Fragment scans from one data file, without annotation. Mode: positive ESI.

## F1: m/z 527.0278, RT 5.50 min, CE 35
MZ = 448.0911 | height = 12; MZ = 448.0514 | height = 7; MZ = 447.0879 | height = 100; MZ = 446.9669 | height = 12
MZ = 446.9268 | height = 7; MZ = 430.0793 | height = 52; MZ = 430.0422 | height = 27; MZ = 430.0195 | height = 5
MZ = 400.9270 | height = 10; MZ = 400.8933 | height = 6; MZ = 382.9157 | height = 7; MZ = 349.9963 | height = 15
MZ = 349.9685 | height = 8; MZ = 331.9849 | height = 6; MZ = 331.9597 | height = 5

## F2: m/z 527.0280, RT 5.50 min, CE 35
MZ = 429.9510 | height = 16; MZ = 428.9891 | height = 100; MZ = 331.9164 | height = 4

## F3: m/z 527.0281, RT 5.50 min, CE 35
MZ = 429.9733 | height = 15; MZ = 428.9950 | height = 100

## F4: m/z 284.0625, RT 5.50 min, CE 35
MZ = 266.0606 | height = 100; MZ = 266.0424 | height = 25; MZ = 265.1272 | height = 13; MZ = 265.1088 | height = 13
MZ = 261.0638 | height = 6; MZ = 261.0461 | height = 5; MZ = 243.0627 | height = 11; MZ = 239.0676 | height = 11
MZ = 239.0515 | height = 8; MZ = 212.1454 | height = 6; MZ = 204.0715 | height = 20; MZ = 204.0593 | height = 18
MZ = 196.0517 | height = 14; MZ = 196.0403 | height = 13; MZ = 152.0743 | height = 5; MZ = 135.1030 | height = 9
MZ = 134.0995 | height = 12; MZ = 130.0528 | height = 12

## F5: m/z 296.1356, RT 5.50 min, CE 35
MZ = 216.0399 | height = 5; MZ = 216.0267 | height = 4; MZ = 151.0845 | height = 5; MZ = 150.0734 | height = 100

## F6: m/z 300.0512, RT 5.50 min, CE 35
MZ = 258.1268 | height = 7; MZ = 257.0648 | height = 5; MZ = 256.0613 | height = 100; MZ = 238.1438 | height = 6
MZ = 199.0754 | height = 6; MZ = 186.0195 | height = 5; MZ = 184.0038 | height = 31; MZ = 167.0564 | height = 10
MZ = 152.0318 | height = 7

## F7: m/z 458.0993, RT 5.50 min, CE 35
MZ = 448.2211 | height = 5; MZ = 439.1348 | height = 7; MZ = 379.0347 | height = 5; MZ = 378.1429 | height = 16
MZ = 378.0862 | height = 18; MZ = 326.1345 | height = 25; MZ = 283.0750 | height = 17; MZ = 228.0826 | height = 8
MZ = 227.0790 | height = 100; MZ = 197.0920 | height = 9; MZ = 194.0270 | height = 11

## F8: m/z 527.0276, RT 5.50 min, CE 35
MZ = 429.9527 | height = 14; MZ = 428.9811 | height = 100

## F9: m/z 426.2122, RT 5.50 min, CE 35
MZ = 251.0829 | height = 9; MZ = 250.1069 | height = 100

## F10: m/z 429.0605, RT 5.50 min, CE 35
MZ = 411.0648 | height = 12; MZ = 403.0956 | height = 46; MZ = 386.0874 | height = 20; MZ = 386.0557 | height = 11
MZ = 385.0521 | height = 100; MZ = 377.1148 | height = 18; MZ = 377.0840 | height = 10; MZ = 360.1065 | height = 21
MZ = 360.0775 | height = 12; MZ = 355.0435 | height = 44; MZ = 341.0920 | height = 16; MZ = 341.0660 | height = 11
MZ = 309.0486 | height = 11; MZ = 270.0359 | height = 27; MZ = 270.0172 | height = 13; MZ = 234.0134 | height = 27
MZ = 233.9983 | height = 15; MZ = 208.0328 | height = 12

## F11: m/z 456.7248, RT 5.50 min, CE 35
MZ = 448.2207 | height = 36; MZ = 447.7192 | height = 100; MZ = 441.2090 | height = 41; MZ = 439.1348 | height = 62
MZ = 438.7141 | height = 16; MZ = 438.0166 | height = 11; MZ = 412.2008 | height = 15; MZ = 403.1984 | height = 11
MZ = 402.1982 | height = 42; MZ = 358.1799 | height = 14; MZ = 357.1767 | height = 82; MZ = 342.1558 | height = 8
MZ = 340.1616 | height = 9; MZ = 301.1506 | height = 47; MZ = 283.1400 | height = 60; MZ = 280.1177 | height = 12
MZ = 244.1292 | height = 17; MZ = 187.1077 | height = 33

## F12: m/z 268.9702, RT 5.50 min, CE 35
MZ = 252.0858 | height = 9; MZ = 252.0178 | height = 18; MZ = 251.2003 | height = 12; MZ = 251.1390 | height = 27
MZ = 251.1022 | height = 16; MZ = 226.0506 | height = 10; MZ = 224.0916 | height = 58; MZ = 224.0003 | height = 36
MZ = 223.1074 | height = 11; MZ = 206.1175 | height = 55; MZ = 205.0891 | height = 17; MZ = 189.0133 | height = 100
MZ = 186.9977 | height = 20; MZ = 182.0810 | height = 9; MZ = 174.9977 | height = 70; MZ = 171.0027 | height = 8
MZ = 142.9385 | height = 17; MZ = 136.0617 | height = 12

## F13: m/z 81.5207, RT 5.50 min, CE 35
MZ = 70.0136 | height = 100; MZ = 61.0083 | height = 19; MZ = 56.9657 | height = 31

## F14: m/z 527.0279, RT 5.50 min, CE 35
MZ = 430.0421 | height = 4; MZ = 429.1056 | height = 5; MZ = 429.0763 | height = 100

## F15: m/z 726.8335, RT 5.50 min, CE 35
MZ = 718.3664 | height = 30; MZ = 718.2847 | height = 22; MZ = 717.8639 | height = 66; MZ = 717.7834 | height = 46
MZ = 709.3595 | height = 24; MZ = 708.8589 | height = 33; MZ = 708.7786 | height = 23; MZ = 683.3513 | height = 28
MZ = 598.3105 | height = 26; MZ = 555.2927 | height = 81; MZ = 555.2369 | height = 43; MZ = 554.7906 | height = 56
MZ = 554.7360 | height = 100; MZ = 383.2056 | height = 45; MZ = 383.1718 | height = 44; MZ = 345.1515 | height = 44
MZ = 345.1244 | height = 25; MZ = 327.1399 | height = 28

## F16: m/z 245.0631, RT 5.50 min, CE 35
MZ = 217.0971 | height = 14; MZ = 188.0609 | height = 5; MZ = 187.0576 | height = 100; MZ = 185.0807 | height = 4

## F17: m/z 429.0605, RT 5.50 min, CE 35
MZ = 403.0957 | height = 13; MZ = 403.0619 | height = 5; MZ = 386.0875 | height = 5; MZ = 377.1149 | height = 5
MZ = 372.0214 | height = 6; MZ = 360.1068 | height = 6; MZ = 359.1034 | height = 11; MZ = 355.0436 | height = 12
MZ = 354.0625 | height = 5; MZ = 354.0403 | height = 100; MZ = 270.0360 | height = 7; MZ = 234.0135 | height = 7

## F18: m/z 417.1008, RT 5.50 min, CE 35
MZ = 400.1614 | height = 7; MZ = 399.0618 | height = 7; MZ = 337.0724 | height = 5; MZ = 242.1004 | height = 12
MZ = 242.0715 | height = 5; MZ = 241.1050 | height = 11; MZ = 241.0683 | height = 100; MZ = 182.0812 | height = 6

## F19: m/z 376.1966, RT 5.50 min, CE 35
MZ = 358.1606 | height = 4; MZ = 357.1773 | height = 4; MZ = 299.1122 | height = 5; MZ = 296.8632 | height = 5
MZ = 281.1018 | height = 34; MZ = 263.0910 | height = 5; MZ = 244.0926 | height = 7; MZ = 244.0497 | height = 12
MZ = 240.0946 | height = 9; MZ = 239.0912 | height = 100; MZ = 229.1182 | height = 6; MZ = 201.1228 | height = 5
MZ = 200.1068 | height = 8; MZ = 200.0907 | height = 6; MZ = 200.0696 | height = 6; MZ = 197.0806 | height = 14
MZ = 155.0701 | height = 5

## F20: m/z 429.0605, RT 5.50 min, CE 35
MZ = 410.9818 | height = 27; MZ = 403.0956 | height = 57; MZ = 403.0618 | height = 35; MZ = 386.9457 | height = 27
MZ = 386.0872 | height = 23; MZ = 385.0842 | height = 18; MZ = 385.0523 | height = 45; MZ = 377.1147 | height = 21
MZ = 372.0518 | height = 75; MZ = 372.0214 | height = 46; MZ = 360.1070 | height = 22; MZ = 359.0745 | height = 100
MZ = 355.0435 | height = 47; MZ = 355.0149 | height = 26; MZ = 270.0360 | height = 29; MZ = 252.0243 | height = 82
MZ = 252.0076 | height = 39; MZ = 234.0134 | height = 28

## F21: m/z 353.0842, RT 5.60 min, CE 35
MZ = 200.0290 | height = 8; MZ = 181.0142 | height = 28; MZ = 178.0590 | height = 5; MZ = 177.0556 | height = 100

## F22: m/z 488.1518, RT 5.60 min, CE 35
MZ = 470.1669 | height = 9; MZ = 470.0795 | height = 21; MZ = 409.0851 | height = 10; MZ = 408.1332 | height = 9
MZ = 408.0847 | height = 17; MZ = 390.9984 | height = 27; MZ = 368.0670 | height = 16; MZ = 367.0644 | height = 7
MZ = 337.9813 | height = 8; MZ = 337.0463 | height = 8; MZ = 313.1329 | height = 9; MZ = 312.1172 | height = 7
MZ = 284.0621 | height = 63; MZ = 206.1006 | height = 8; MZ = 205.0971 | height = 100; MZ = 188.0706 | height = 68
MZ = 180.0880 | height = 39; MZ = 146.0600 | height = 11

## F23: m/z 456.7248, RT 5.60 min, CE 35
MZ = 448.2208 | height = 35; MZ = 447.7191 | height = 100; MZ = 441.2090 | height = 33; MZ = 439.1717 | height = 17
MZ = 439.1347 | height = 100; MZ = 438.7135 | height = 17; MZ = 438.0162 | height = 22; MZ = 412.2006 | height = 16
MZ = 402.1978 | height = 40; MZ = 376.0709 | height = 14; MZ = 357.1766 | height = 75; MZ = 315.1481 | height = 16
MZ = 301.1503 | height = 45; MZ = 287.9850 | height = 16; MZ = 283.1399 | height = 57; MZ = 244.1292 | height = 16
MZ = 187.1076 | height = 34; MZ = 156.0766 | height = 16

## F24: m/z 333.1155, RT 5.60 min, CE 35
MZ = 158.0897 | height = 4; MZ = 157.0863 | height = 100

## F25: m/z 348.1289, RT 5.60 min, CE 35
MZ = 330.1764 | height = 12; MZ = 330.1512 | height = 7; MZ = 267.9977 | height = 8; MZ = 267.9792 | height = 4
MZ = 229.1239 | height = 4; MZ = 138.0653 | height = 5; MZ = 137.0619 | height = 100

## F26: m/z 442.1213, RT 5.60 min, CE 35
MZ = 399.9111 | height = 5; MZ = 397.0997 | height = 9; MZ = 367.0890 | height = 6; MZ = 363.0630 | height = 5
MZ = 355.0891 | height = 29; MZ = 336.9207 | height = 6; MZ = 322.1047 | height = 11; MZ = 321.1014 | height = 100
MZ = 289.1294 | height = 16; MZ = 275.0186 | height = 6; MZ = 214.0975 | height = 8

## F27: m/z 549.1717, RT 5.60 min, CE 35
MZ = 540.7441 | height = 4; MZ = 513.7287 | height = 6; MZ = 484.2194 | height = 5; MZ = 483.7171 | height = 11
MZ = 477.7298 | height = 9; MZ = 470.1227 | height = 16; MZ = 399.1873 | height = 14; MZ = 389.9237 | height = 4
MZ = 381.0143 | height = 12; MZ = 315.1481 | height = 4; MZ = 291.0188 | height = 7; MZ = 229.1184 | height = 7
MZ = 206.1005 | height = 7; MZ = 205.0971 | height = 100; MZ = 189.0740 | height = 4; MZ = 188.0705 | height = 63

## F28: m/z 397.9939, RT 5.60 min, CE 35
MZ = 397.9924 | height = 32; MZ = 380.9898 | height = 17; MZ = 379.1862 | height = 15; MZ = 369.9981 | height = 62
MZ = 318.9900 | height = 16; MZ = 318.1913 | height = 34; MZ = 317.1023 | height = 39; MZ = 309.9769 | height = 17
MZ = 300.1805 | height = 16; MZ = 299.9926 | height = 44; MZ = 299.0915 | height = 34; MZ = 282.9890 | height = 20
MZ = 281.9820 | height = 100; MZ = 271.1542 | height = 17; MZ = 223.0940 | height = 74; MZ = 222.1124 | height = 23
MZ = 222.0752 | height = 25; MZ = 221.0786 | height = 66

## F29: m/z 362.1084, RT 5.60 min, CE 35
MZ = 345.9671 | height = 10; MZ = 345.0801 | height = 36; MZ = 344.1456 | height = 35; MZ = 343.1617 | height = 8
MZ = 335.9822 | height = 18; MZ = 327.0708 | height = 7; MZ = 326.1347 | height = 11; MZ = 320.0879 | height = 11
MZ = 317.9718 | height = 34; MZ = 306.0719 | height = 13; MZ = 298.1400 | height = 9; MZ = 288.0615 | height = 11
MZ = 249.9304 | height = 12; MZ = 231.9200 | height = 13; MZ = 231.0611 | height = 41; MZ = 186.0913 | height = 22
MZ = 169.0495 | height = 100; MZ = 151.0390 | height = 8

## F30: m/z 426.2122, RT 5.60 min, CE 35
MZ = 408.0942 | height = 4; MZ = 251.0999 | height = 5; MZ = 251.0665 | height = 5; MZ = 250.1201 | height = 100
